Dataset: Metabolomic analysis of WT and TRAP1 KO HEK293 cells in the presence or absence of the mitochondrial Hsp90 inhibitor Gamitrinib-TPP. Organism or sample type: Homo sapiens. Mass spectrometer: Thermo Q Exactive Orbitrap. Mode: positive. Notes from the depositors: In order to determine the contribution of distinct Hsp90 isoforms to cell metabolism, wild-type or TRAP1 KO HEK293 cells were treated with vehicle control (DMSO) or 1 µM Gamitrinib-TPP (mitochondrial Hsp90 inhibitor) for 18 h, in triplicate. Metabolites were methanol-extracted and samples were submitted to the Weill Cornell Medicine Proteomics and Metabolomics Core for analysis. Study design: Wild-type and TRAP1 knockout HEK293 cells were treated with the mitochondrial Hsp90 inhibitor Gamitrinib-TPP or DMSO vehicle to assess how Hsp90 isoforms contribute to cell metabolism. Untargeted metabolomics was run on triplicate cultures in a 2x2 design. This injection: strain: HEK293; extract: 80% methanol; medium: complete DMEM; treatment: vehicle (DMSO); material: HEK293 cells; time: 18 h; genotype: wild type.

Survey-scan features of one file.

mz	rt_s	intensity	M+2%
345.127	671	7.7e4	-
249.096	671	7.0e4	-
389.178	671	3.7e4	-
188.176	671	3.5e4	-
321.221	671	2.8e4	-
260.027	671	2.6e4	-
144.081	671	2.5e4	-
392.287	671	2.4e4	-
310.036	671	2.3e4	-
172.152	671	2.1e4	-
231.143	671	1.8e4	-
109.076	671	1.8e4	-
294.062	672	2.5e5	-
88.039	672	1.1e5	-
323.145	672	6.9e4	-
238.045	672	6.5e4	-
393.297	672	5.6e4	-
146.981	672	5.4e4	-
165.988	672	3.9e4	-
473.120	672	3.6e4	-
360.138	672	3.5e4	-
204.134	672	3.2e4	-
254.069	672	2.5e4	-
121.069	672	2.2e4	-
225.135	672	2.1e4	-
209.969	672	2.1e4	-
255.044	672	2.0e4	-
176.092	672	1.8e4	-
216.063	673	2.3e5	-
207.972	673	7.2e4	-
246.156	673	6.9e4	-
316.044	673	4.5e4	-
331.964	673	3.5e4	-
241.030	673	3.0e4	-
261.121	673	2.2e4	-
143.031	673	2.2e4	-
153.102	673	1.7e4	-
282.056	675	2.4e5	-
202.071	675	8.3e4	-
277.038	675	6.4e4	-
139.027	675	6.1e4	-
164.092	675	6.0e4	-
245.042	675	4.2e4	-
220.067	675	4.0e4	-
298.030	675	3.9e4	-
184.027	675	3.7e4	-
267.024	675	3.4e4	-
340.015	675	2.7e4	-
289.006	675	2.6e4	-
338.156	675	2.4e4	-
146.019	675	2.4e4	-
239.149	675	2.0e4	-
207.081	675	1.8e4	-
214.059	676	1.6e5	-
270.064	676	8.9e4	-
688.114	676	8.3e4	-
381.079	676	4.9e4	-
310.057	676	4.3e4	-
312.067	676	4.1e4	-
280.139	676	4.1e4	-
364.047	676	3.2e4	-
351.213	676	3.0e4	-
213.016	676	2.9e4	-
150.112	676	2.1e4	-
370.052	677	5.5e4	-
177.100	677	4.3e4	-
330.129	677	3.4e4	-
84.056	677	2.3e4	-
141.091	677	2.2e4	-
374.037	678	9.5e4	-
234.097	678	7.4e4	-
131.118	678	7.2e4	-
128.954	678	4.0e4	-
361.172	678	3.7e4	-
250.092	678	3.2e4	-
169.079	678	3.1e4	-
118.050	678	3.1e4	-
317.095	680	1.7e5	-
90.091	680	7.2e4	-
264.014	680	6.5e4	-
200.103	680	5.6e4	-
329.193	680	4.0e4	-
126.077	680	3.6e4	-
333.080	680	3.5e4	-
133.097	680	3.2e4	-
227.061	680	3.2e4	-
381.151	680	2.5e4	-
443.140	681	2.5e5	-
185.071	681	2.5e5	-
346.047	681	2.5e5	-
659.139	681	4.9e4	-
204.086	681	4.7e4	-
514.177	681	4.5e4	-
473.150	681	4.3e4	-
419.188	681	4.3e4	-
194.033	681	4.2e4	-
251.069	681	4.0e4	-
368.029	681	3.9e4	-
557.103	681	3.8e4	-
492.195	681	3.8e4	-
